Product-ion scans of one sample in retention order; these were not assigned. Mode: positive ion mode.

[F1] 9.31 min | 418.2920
>33%:
418.294
8-33%:
257.129 228.134 227.128 189.095 171.062 154.058 153.055
<8%:
416.277 339.255 135.041

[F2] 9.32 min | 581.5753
>33%:
581.574 335.219
8-33%:
336.222 333.166 325.270 184.075
<8%:
579.828 521.399 501.741 444.703 423.283 421.250 396.236 367.218 359.333 354.221 338.115 325.211 319.253 305.243 292.156 289.262 280.151 269.075 261.121 251.138 224.110 223.142 223.096 185.075 155.126

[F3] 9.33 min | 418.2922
>33%:
418.293
8-33%:
416.275
<8%:
373.215 340.263 335.228 309.137 253.117 199.161 184.077 171.071 159.116 153.052

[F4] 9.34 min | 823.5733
>33%:
823.576 184.074
8-33%:
821.673 820.617 645.363 644.613 511.329 507.296 504.328 426.301 423.282 335.218 185.079
<8%:
640.616 637.553 583.473 576.487 516.300 513.344 508.318 506.334 313.274 265.267 179.226 168.077 137.063

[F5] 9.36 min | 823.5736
>33%:
823.575 184.075
8-33%:
821.671 820.603 809.428 575.499 510.367 504.331 427.246 360.247 335.221 185.073 169.101
<8%:
816.415 802.420 792.603 647.495 638.556 626.380 507.291 505.333 460.253 454.365 442.110 402.297 125.005

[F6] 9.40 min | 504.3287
>33%:
504.330
8-33%:
502.313 444.303 236.128 163.115
<8%:
488.352 456.383 393.208 392.202 388.275 369.096 332.187 330.168 328.177 305.171 278.133 264.181 254.144 253.213 253.133 251.240 237.128 218.117 216.103 209.125 208.134 207.106 205.167 190.124 189.126 181.119 170.864 162.129 158.090 147.115 136.087

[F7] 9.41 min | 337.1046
>33%:
337.106
8-33%:
335.294 335.220 149.022
<8%:
335.114 334.244 321.319 315.039 293.177 290.893 249.144 215.094

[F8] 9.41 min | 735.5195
>33%:
735.522 184.073
8-33%:
418.299 325.279
<8%:
733.617 733.560 732.587 731.578 678.447 549.530 549.490 495.342 484.274 483.347 443.260 420.295 419.279 383.199 378.288 365.120 361.271 338.106 337.104 328.202 283.267 253.066 247.098 207.074 185.079 163.072 161.131 133.099 98.986 97.100

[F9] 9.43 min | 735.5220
>33%:
735.524
8-33%:
731.574 337.107 184.075
<8%:
733.559 733.273 732.589 731.791 641.692 564.513 552.497 550.492 549.493 483.327 430.290 418.292 378.285 339.118 338.105 325.268 271.161 271.080 254.069 253.071 220.132 201.139 189.051 182.058 168.075 164.080 163.073

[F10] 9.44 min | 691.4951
>33%:
691.498 184.074
8-33%:
689.434
<8%:
689.531 688.571 688.412 630.400 571.855 569.383 549.497 548.466 500.766 495.296 439.368 435.285 418.286 338.101 326.286 311.270 249.160 186.020 185.073 168.082 149.062 124.048 104.107

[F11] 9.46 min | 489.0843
>33%:
489.084 149.024
8-33%:
487.368 486.131 460.237 419.035 417.027 413.328 401.219 299.122 251.237 245.079 205.088 173.102 172.957 150.028
<8%:
486.354 451.314 418.035 252.241 237.220 167.035

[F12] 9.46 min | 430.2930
>33%:
430.295
8-33%:
428.337 427.339
<8%:
424.320 411.382 391.287 184.072 149.063

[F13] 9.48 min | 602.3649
>33%:
602.365
8-33%:
566.429 542.346 521.392 482.328 455.288 370.199 325.222 292.152 274.142 257.137 246.147 239.091 229.123 228.140 223.145 221.088 219.137 201.145
<8%:
600.392 599.506 589.029 544.380 474.320 353.171 339.251 311.292 311.171 298.105 293.163 275.150 273.213 249.138 184.073 145.066 123.113

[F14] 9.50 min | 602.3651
>33%:
602.367
8-33%:
599.492 542.340 482.323 370.203 337.099 335.214 292.156 274.145 256.131 246.150 228.140
<8%:
584.871 546.313 493.313 490.245 486.282 430.216 367.237 365.146 359.260 357.722 348.223 325.212 315.169 311.256 296.141 275.143 252.138 247.149 232.129 219.135 201.129 200.147 177.121 125.954

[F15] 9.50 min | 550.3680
>33%:
550.364 276.162 225.080 197.089 189.132 149.101
8-33%:
547.850 547.415 537.425 511.360 438.225 437.214 434.293 378.226 371.103 322.202 322.159 305.160 301.150 299.187 259.140 235.135 217.125 207.073 202.147

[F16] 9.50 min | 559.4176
>33%:
559.416
8-33%:
184.072
<8%:
444.326 395.262 339.285 337.111 300.101 297.236 287.236 256.165 233.161 210.093 144.983 125.000 104.107

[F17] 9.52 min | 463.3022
>33%:
463.303
<8%:
461.436 461.289 447.221 419.244 306.227 266.196 225.071 223.205 210.185 207.217 165.088 128.112

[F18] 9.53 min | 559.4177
>33%:
559.421
8-33%:
184.074
<8%:
556.564 525.306 425.261 373.102 317.185 225.071 223.064 189.130 119.084

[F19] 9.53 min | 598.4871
>33%:
598.488 582.462 581.465 482.317 430.218 408.236 293.159 292.153 274.143 254.103 246.148 228.140
8-33%:
596.298 595.390 583.464 542.349 538.374 483.840 385.221 378.176 371.229 370.199 366.220 349.221 344.317 333.167 310.167 295.116 261.112 256.131 229.136 222.138 220.144 185.099 184.073 145.070

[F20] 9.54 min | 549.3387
>33%:
549.340
8-33%:
546.379 489.318 377.190 276.161 225.076
<8%:
547.375 538.341 490.329 437.212 382.812 378.232 378.206 355.065 322.195 307.086 304.155 297.223 294.164 287.245 285.021 281.053 258.149 243.090 237.218 235.128 230.150 217.126 213.151 205.931 189.128 169.104 157.104 149.098 131.085 104.105

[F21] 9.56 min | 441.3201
>33%:
199.062 181.050
8-33%:
441.323 315.226 200.062 182.053 153.055 110.065 109.065
<8%:
439.357 425.343 423.313 415.328 407.332 311.188 280.265 227.241 217.064 205.127 201.060 183.116 181.079 180.036 171.122 159.119 154.058 135.046 125.063 110.005 107.048 97.064

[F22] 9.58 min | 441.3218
>33%:
199.061 181.049
8-33%:
315.235 182.050 153.055 137.061 109.064
<8%:
441.318 439.312 439.236 425.347 423.317 389.230 311.192 310.922 287.199 203.102 200.063 184.077 183.053 175.113 163.119 154.062 150.068 135.044 107.049

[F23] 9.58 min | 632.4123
>33%:
632.414 463.230 403.216 251.091
8-33%:
630.404 622.408 575.355 573.404 572.382 569.027 554.359 523.254 516.326 515.326 500.473 464.224 460.263 430.294 408.163 376.252 348.149 337.104 334.170 333.166 316.173 301.213 273.228 271.116 269.099 252.096 233.082 205.089 191.063 187.077 184.077 178.096

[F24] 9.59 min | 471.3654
>33%:
471.365
<8%:
469.306 451.344 413.269 331.268 265.249 257.251 184.072

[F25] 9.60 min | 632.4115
>33%:
632.412 575.352 463.229 251.094
8-33%:
630.405 629.425 623.202 614.505 576.364 573.399 553.380 520.284 515.333 500.265 464.241 461.270 460.269 449.653 442.256 441.256 408.154 404.220 403.207 387.158 371.213 351.100 348.150 338.111 337.107 292.090 269.103 246.162 216.146 207.101 205.091 184.074

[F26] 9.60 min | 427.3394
>33%:
427.340
8-33%:
425.364 297.193 222.114 184.077
<8%:
425.318 425.221 407.331 327.043 303.243 287.204 279.178 278.173 201.122 161.094 147.135

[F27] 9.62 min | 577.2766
>33%:
577.277
8-33%:
521.390 521.209 447.143 265.250 223.144
<8%:
575.404 575.345 575.304 574.492 574.398 522.222 507.338 447.243 423.288 417.287 374.198 373.207 367.218 359.340 355.196 331.316 325.210 317.244 312.250 311.245 311.161 307.204 297.243 292.161 279.209 269.152 247.183 184.075 139.125 121.066

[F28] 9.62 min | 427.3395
>33%:
427.339
8-33%:
223.205
<8%:
425.301 409.278 375.315 369.229 345.254 287.200 263.161 242.180 227.239 215.141 171.116 159.080

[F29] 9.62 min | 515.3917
>33%:
515.392
8-33%:
513.367 257.247 248.127 239.238
<8%:
512.348 511.940 457.313 456.306 428.962 317.184 240.240 211.058 183.061 95.081

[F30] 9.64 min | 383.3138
>33%:
383.315
<8%:
381.271 367.657 367.332 365.147 355.281 332.235 323.271 313.210 271.213 255.192 184.073 168.081 147.114 99.043

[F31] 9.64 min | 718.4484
>33%:
718.447 184.073
8-33%:
716.440 715.550 715.451 714.551 659.428 658.420 657.402 656.409 599.411 546.299 486.276 404.172 403.207 386.403 372.149 333.169 203.095 186.079 185.080
<8%:
641.470 606.326 598.411 575.512 487.282 431.243 421.257 393.307 352.167 339.253 337.103 295.152 270.151 259.097 242.190

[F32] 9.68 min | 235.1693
>33%:
235.168
8-33%:
233.189 233.076 219.205 219.151 180.122 179.106 135.083 123.085 109.070 105.069

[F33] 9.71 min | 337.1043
>33%:
337.106
8-33%:
335.219 335.127
<8%:
334.168 333.941 321.323 320.295 304.131 299.238 249.152 143.996 137.136 111.079

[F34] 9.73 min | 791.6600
>33%:
184.074
8-33%:
791.661
<8%:
789.653 789.610 789.569 789.506 788.584 788.451 660.197 649.497 635.480 612.526 611.538 606.547 605.551 604.522 594.490 511.389 510.386 494.323 485.325 425.297 415.733 407.401 339.320 333.157 324.286 277.236 185.077 168.080 150.068 125.000

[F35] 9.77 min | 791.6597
>33%:
184.073
8-33%:
185.077 168.079
<8%:
791.658 789.618 789.497 788.612 787.586 738.544 732.487 731.452 609.514 608.552 605.538 513.486 477.314 372.255 344.189 340.292 337.100 322.160 299.269 258.225 221.083 186.080 169.084 150.067 146.993 125.000 123.933 98.985

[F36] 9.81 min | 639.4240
>33%:
639.431 219.173
8-33%:
636.428 503.271 425.262 308.179 303.144 250.137 220.179 199.127 184.075
<8%:
637.421 636.525 584.398 577.373 507.885 376.098 365.134 339.156 338.162 338.113 333.166 320.145 307.086 304.152 295.140 294.131 280.159 275.139 273.195 163.107 159.079 128.088 95.082

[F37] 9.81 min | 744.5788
>33%:
184.074
8-33%:
744.568 742.446 603.536 385.237 185.076
<8%:
742.575 741.521 740.559 728.863 661.400 604.851 600.525 599.521 562.537 562.476 561.522 489.378 485.326 477.295 386.238 382.301 381.301 337.102 308.266 265.251 233.229 191.184 168.078 152.061 124.994

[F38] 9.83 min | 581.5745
>33%:
581.576
<8%:
579.405 579.201 578.628 578.276 573.789 546.372 512.501 446.315 427.417 413.390 411.797 409.250 386.356 385.362 359.341 345.331 344.318 333.170 332.321 331.312 330.299 316.289 311.295 305.242 295.294 271.186 262.229 239.144 223.094 205.162 184.077 135.119

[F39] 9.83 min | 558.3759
>33%:
558.373
8-33%:
556.562 555.558 448.257 294.129
<8%:
536.869 446.253 436.313 430.263 384.202 378.282 306.283 301.134 260.139 184.072 177.089 47.957

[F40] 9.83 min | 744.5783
>33%:
184.074
8-33%:
744.577 741.564 385.236 383.296 382.300 168.078
<8%:
742.563 716.550 689.403 687.459 685.418 660.366 605.534 604.531 603.529 600.557 594.278 563.453 561.531 510.392 469.352 467.303 407.278 403.241 386.240 383.226 381.303 365.135 337.103 333.169 321.128 185.072 153.058 124.998 103.060

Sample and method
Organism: Tunicata
Mass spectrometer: Bruker Maxis qTOF
Preparation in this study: Tunicate extracts analysed on a Bruker Maxis qTOF mass spectrometer.
Material: tunicate extract
Setting: South Africa marine collection
Method: Bruker Maxis qTOF
Study: South African Tunicate Collection
